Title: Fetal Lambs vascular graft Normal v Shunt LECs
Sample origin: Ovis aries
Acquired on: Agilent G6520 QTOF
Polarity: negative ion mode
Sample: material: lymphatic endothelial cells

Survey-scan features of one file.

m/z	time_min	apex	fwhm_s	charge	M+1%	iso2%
235.002	0.27	3.0e3	7	-	-	-
193.031	0.42	2.2e3	15	-	-	-
235.002	0.56	3.1e3	8	-	-	-
188.938	0.59	1.8e3	8	-	-	-
203.011	0.61	1.6e3	10	-	-	-
605.996	0.61	1.6e3	18	-	-	-
194.880	0.62	2.0e3	68	-	-	-
276.947	0.62	2.0e3	69	-	-	-
235.010	0.66	3.9e3	25	-	-	-
202.987	0.67	1.8e3	39	-	-	-
280.236	0.81	1.8e3	91	-	-	-
192.993	0.82	2.3e3	13	-	-	-
305.218	0.82	1.9e3	71	-	-	-
193.031	0.84	2.0e3	7	-	-	-
235.007	1.11	4.0e3	9	-	-	-
121.033	1.11	1.6e3	38	-	-	-
265.148	1.16	1.7e3	57	-	-	-
256.898	1.27	1.7e3	70	-	-	-
254.900	1.32	2.2e3	91	-	-	-
325.183	1.37	1.9e3	7	-	-	-
276.948	1.44	1.9e3	37	-	-	-
193.030	1.46	2.1e3	11	-	-	-
244.966	1.51	4.1e3	52	1	12	-
235.003	1.51	3.5e3	12	-	-	-
248.974	1.54	1.7e4	57	-	-	-
235.013	1.54	3.5e3	9	-	-	-
978.976	1.56	1.7e3	35	-	-	-
304.989	1.61	1.8e3	9	-	-	-
302.988	1.64	2.5e3	45	-	-	-
585.343	1.66	2.6e3	8	1	37	-
187.008	1.66	1.9e3	39	-	-	-
216.924	1.66	1.7e3	39	-	-	-
336.327	1.67	7.7e3	8	1	24	-
304.987	1.67	1.6e3	7	-	-	-
242.176	1.69	2.2e3	6	-	-	-
227.200	1.69	1.8e3	11	-	-	-
417.320	1.71	3.4e3	6	1	21	-
305.217	1.72	1.9e3	40	-	-	-
235.008	1.79	5.1e3	8	-	-	-
176.045	1.82	2.5e3	19	-	-	-
247.056	1.82	1.6e3	17	-	-	-
122.967	1.89	4.4e3	15	-	-	-
232.925	1.89	2.2e3	13	-	-	-
966.001	1.92	1.7e5	22	-	-	-
206.977	1.92	4.9e3	4	-	-	-
178.977	1.92	2.1e3	13	-	-	-
580.255	1.92	2.0e3	11	-	-	-
134.874	1.92	1.6e3	29	-	-	-
136.872	1.94	1.9e3	31	-	-	-
866.007	1.96	4.4e3	23	-	-	-
626.548	1.97	3.3e3	9	-	-	-
598.516	1.97	2.3e3	9	-	-	-
599.526	1.99	6.3e3	7	1	36	28
571.497	1.99	4.0e3	7	1	42	38
192.993	1.99	3.5e3	57	-	-	-
627.555	1.99	3.0e3	9	1	36	29
609.558	2.01	3.9e3	8	1	50	-
581.525	2.01	2.6e3	10	1	49	-
396.842	2.01	2.2e3	21	-	-	-
623.572	2.02	7.9e3	9	1	51	13
595.541	2.02	5.4e3	10	1	40	-
651.604	2.02	2.8e3	8	1	46	-
412.343	2.02	2.4e3	13	-	-	-
417.321	2.04	1.1e4	16	1	26	-
389.289	2.04	3.7e3	13	-	-	-
433.299	2.04	2.8e3	14	1	34	-
563.551	2.06	1.7e4	14	1	43	9
59.014	2.06	9.5e3	19	-	-	-
426.358	2.06	4.9e3	14	1	31	-
396.347	2.06	4.2e3	12	1	31	-
915.598	2.06	3.1e3	14	1	67	-
403.302	2.06	3.0e3	11	1	29	-
563.340	2.06	2.9e3	20	1	52	36
655.421	2.06	2.6e3	16	1	44	16
535.520	2.07	1.2e4	15	1	40	9
242.176	2.07	1.0e4	17	1	18	-
591.583	2.07	5.8e3	11	1	42	13
403.305	2.07	2.7e3	17	-	-	-
1175.775	2.07	1.9e3	13	1	69	39
381.229	2.09	2.1e3	7	1	28	-
310.309	2.09	2.0e3	16	-	-	-
394.844	2.09	1.9e3	23	-	-	-
223.134	2.11	1.4e4	22	-	-	-
253.094	2.11	1.6e3	11	-	-	-
336.327	2.12	2.4e5	17	1	23	4
283.264	2.12	2.5e4	20	1	21	3
308.296	2.12	1.5e4	18	1	22	-
157.123	2.12	1.1e4	21	1	11	-
366.338	2.12	7.5e3	17	1	32	-
334.311	2.12	3.8e3	17	1	25	-
256.236	2.12	3.0e3	22	-	-	-
381.225	2.12	2.2e3	12	-	-	-
224.140	2.12	2.2e3	23	-	-	-
188.942	2.12	1.8e3	9	-	-	-
271.008	2.12	1.8e3	13	-	-	-
585.342	2.14	1.6e4	16	1	44	9
364.358	2.14	3.2e3	15	-	-	-
388.816	2.14	1.9e3	19	-	-	-
996.010	2.16	2.1e4	20	1	23	5
123.012	2.16	6.4e3	27	-	-	-
